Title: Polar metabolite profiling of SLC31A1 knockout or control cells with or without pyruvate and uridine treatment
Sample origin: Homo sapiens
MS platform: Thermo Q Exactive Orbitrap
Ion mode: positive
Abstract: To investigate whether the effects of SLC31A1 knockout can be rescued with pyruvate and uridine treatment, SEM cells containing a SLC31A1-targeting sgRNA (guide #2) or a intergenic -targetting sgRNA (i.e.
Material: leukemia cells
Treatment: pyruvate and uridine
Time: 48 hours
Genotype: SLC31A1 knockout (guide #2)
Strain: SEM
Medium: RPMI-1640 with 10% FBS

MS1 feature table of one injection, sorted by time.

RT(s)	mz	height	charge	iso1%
413	393.289	3.5e4	-	-
414	88.112	3.7e5	-	-
414	173.201	2.2e5	-	-
414	295.053	1.9e5	-	-
414	276.107	1.2e5	-	-
414	164.092	9.2e4	-	-
414	124.024	8.5e4	-	-
414	140.002	4.8e4	-	-
416	287.087	4.0e5	1	16
416	436.141	2.3e5	-	-
416	248.094	1.8e5	-	-
416	229.118	1.7e5	-	-
416	441.160	1.3e5	-	-
416	279.058	1.2e5	-	-
416	412.143	1.2e5	-	-
416	287.123	9.2e4	-	-
416	479.186	8.8e4	-	-
416	357.092	7.7e4	-	-
416	504.071	7.7e4	-	-
416	241.081	7.5e4	-	-
416	353.097	6.8e4	-	-
416	299.075	6.6e4	-	-
416	294.118	6.3e4	-	-
416	323.086	5.7e4	-	-
417	190.107	2.6e5	-	-
417	192.050	2.5e5	-	-
417	289.102	2.3e5	-	-
417	258.073	2.1e5	-	-
417	272.088	1.9e5	-	-
417	454.054	1.6e5	-	-
417	385.086	1.5e5	-	-
417	305.097	1.3e5	-	-
417	205.082	1.3e5	-	-
417	238.082	1.3e5	-	-
417	413.140	1.3e5	-	-
417	347.107	1.2e5	-	-
417	258.108	1.2e5	-	-
417	341.096	1.1e5	-	-
417	304.102	1.1e5	-	-
417	315.070	1.1e5	-	-
417	194.048	1.1e5	-	-
417	413.082	1.1e5	-	-
417	298.053	1.1e5	-	-
417	228.098	1.1e5	-	-
417	277.055	1.1e5	-	-
417	366.074	1.0e5	-	-
417	227.066	1.0e5	-	-
417	559.995	1.0e5	-	-
417	306.118	1.0e5	-	-
417	151.050	9.5e4	-	-
417	241.045	9.3e4	-	-
417	214.032	8.7e4	-	-
417	317.097	8.6e4	-	-
417	181.061	8.5e4	-	-
417	284.112	8.3e4	-	-
417	158.045	8.1e4	-	-
417	379.086	7.6e4	-	-
417	521.097	7.2e4	-	-
417	310.112	7.1e4	-	-
417	452.074	7.0e4	-	-
417	510.144	6.7e4	-	-
417	120.101	6.7e4	-	-
417	339.128	6.5e4	-	-
417	601.333	5.6e4	-	-
417	114.055	5.4e4	-	-
417	146.165	5.0e4	-	-
419	72.081	3.5e5	-	-
419	386.118	3.3e5	1	20
419	282.083	3.1e5	-	-
419	325.063	3.1e5	-	-
419	361.123	2.3e5	-	-
419	371.053	2.1e5	-	-
419	187.108	2.0e5	-	-
419	433.107	1.9e5	-	-
419	182.048	1.9e5	-	-
419	216.098	1.7e5	-	-
419	317.085	1.7e5	-	-
419	331.113	1.7e5	-	-
419	401.069	1.6e5	-	-
419	272.076	1.5e5	-	-
419	441.059	1.2e5	-	-
419	121.076	1.2e5	-	-
419	653.101	1.2e5	-	-
419	271.092	1.2e5	-	-
419	302.086	1.2e5	-	-
419	215.102	1.1e5	-	-
419	288.071	9.4e4	-	-
419	373.074	8.8e4	-	-
419	353.118	8.5e4	-	-
419	301.102	7.5e4	-	-
419	205.118	7.2e4	-	-
419	408.112	6.4e4	-	-
419	169.097	6.1e4	-	-
419	369.091	5.9e4	-	-
419	252.097	4.7e4	-	-
420	183.076	4.5e5	-	-
420	297.068	3.2e5	-	-
420	160.133	2.8e5	-	-
420	199.071	2.4e5	-	-
420	191.103	2.3e5	-	-
